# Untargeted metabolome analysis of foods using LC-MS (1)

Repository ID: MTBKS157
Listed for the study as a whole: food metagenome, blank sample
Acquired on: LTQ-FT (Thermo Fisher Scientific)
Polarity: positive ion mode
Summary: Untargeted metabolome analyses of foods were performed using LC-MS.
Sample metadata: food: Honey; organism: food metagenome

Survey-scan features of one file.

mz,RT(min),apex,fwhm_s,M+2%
688.420,98.33,3.5e4,42,15
702.438,98.33,1.2e4,35,-
431.246,98.33,4.3e3,108,-
671.395,98.39,9.1e3,42,-
445.120,98.46,1.0e4,28,29
614.486,98.46,5.1e3,32,-
287.221,98.46,4.0e3,33,-
644.395,98.52,2.1e4,34,-
644.495,98.52,8.5e3,24,-
480.158,98.52,8.2e3,28,-
463.130,98.52,6.1e3,28,-
627.371,98.56,4.9e3,37,-
658.409,98.61,7.0e3,32,-
454.250,98.61,5.6e3,34,-
601.372,98.61,4.3e3,37,-
967.414,98.66,4.5e3,21,-
658.509,98.66,4.4e3,25,-
628.382,98.66,4.2e3,52,-
1127.637,98.73,4.1e3,33,-
600.368,98.83,1.1e4,35,-
864.325,98.83,7.0e3,15,-
600.468,98.87,8.7e3,22,-
556.340,98.92,5.7e3,32,-
1124.119,98.92,4.0e3,19,-
454.253,98.96,5.8e3,44,-
996.608,98.96,4.2e3,68,-
610.561,99.04,4.0e3,56,-
750.205,99.07,5.1e3,21,-
614.738,99.13,5.7e3,26,-
603.428,99.13,4.6e3,25,-
556.443,99.20,7.7e3,23,-
453.373,99.20,6.3e3,28,-
624.203,99.20,4.0e3,64,-
387.347,99.30,7.3e3,22,-
746.555,99.34,4.0e3,44,-
716.558,99.39,4.4e3,87,-
959.663,99.43,4.3e3,60,-
763.524,99.43,4.2e3,16,-
864.322,99.43,4.2e3,19,-
512.416,99.46,7.8e3,24,-
747.088,99.46,4.2e3,79,-
702.533,99.46,4.0e3,24,-
962.240,99.52,5.4e3,99,-
843.089,99.55,6.5e3,22,-
455.337,99.70,1.0e4,27,-
468.390,99.83,7.1e3,26,-
951.838,99.83,4.9e3,72,-
686.490,99.91,4.5e3,13,-
843.089,99.97,6.6e3,11,-
645.591,99.97,4.8e3,56,-
938.870,100.01,5.3e3,17,-
653.589,100.09,1.1e4,37,-
668.607,100.09,8.8e3,26,-
426.288,100.14,4.2e4,864,-
1073.325,100.14,5.9e3,19,-
626.201,100.14,4.2e3,17,-
408.277,100.19,2.7e4,142,-
829.613,100.19,1.1e4,32,-
424.363,100.19,1.0e4,17,-
716.554,100.19,9.2e3,54,-
658.512,100.19,8.0e3,59,-
965.812,100.19,6.3e3,38,-
655.535,100.19,5.1e3,17,-
468.262,100.19,4.5e3,26,-
360.277,100.19,4.4e3,17,-
706.581,100.19,4.1e3,22,-
432.296,100.23,5.3e4,21,-
440.268,100.23,3.4e4,128,-
804.493,100.23,2.3e4,269,-
463.337,100.23,2.2e4,19,-
953.581,100.23,1.1e4,71,-
996.612,100.23,8.1e3,24,-
610.565,100.23,7.3e3,11,-
689.429,100.23,6.8e3,32,-
468.253,100.23,6.5e3,30,-
675.750,100.23,5.3e3,14,-
615.489,100.23,5.1e3,19,-
593.157,100.23,4.3e3,75,-
709.516,100.29,2.2e4,54,-
394.352,100.29,1.5e4,18,-
848.517,100.29,1.5e4,182,-
380.337,100.29,1.2e4,13,-
750.205,100.29,1.1e4,17,-
717.447,100.29,8.3e3,21,-
357.246,100.29,7.8e3,92,-
654.527,100.29,5.9e3,11,-
768.410,100.29,4.3e3,35,-
522.203,100.33,2.8e4,63,-
458.278,100.33,2.5e4,138,-
764.535,100.33,2.5e4,64,21
777.478,100.33,1.3e4,84,-
628.500,100.33,1.0e4,67,-
951.848,100.33,9.4e3,28,-
502.177,100.33,6.2e3,29,-
1075.316,100.33,6.1e3,27,-
476.292,100.33,5.6e3,17,-
744.587,100.33,5.2e3,13,-
472.257,100.37,1.5e4,117,-
993.750,100.37,1.5e4,65,-
614.484,100.37,1.5e4,38,-
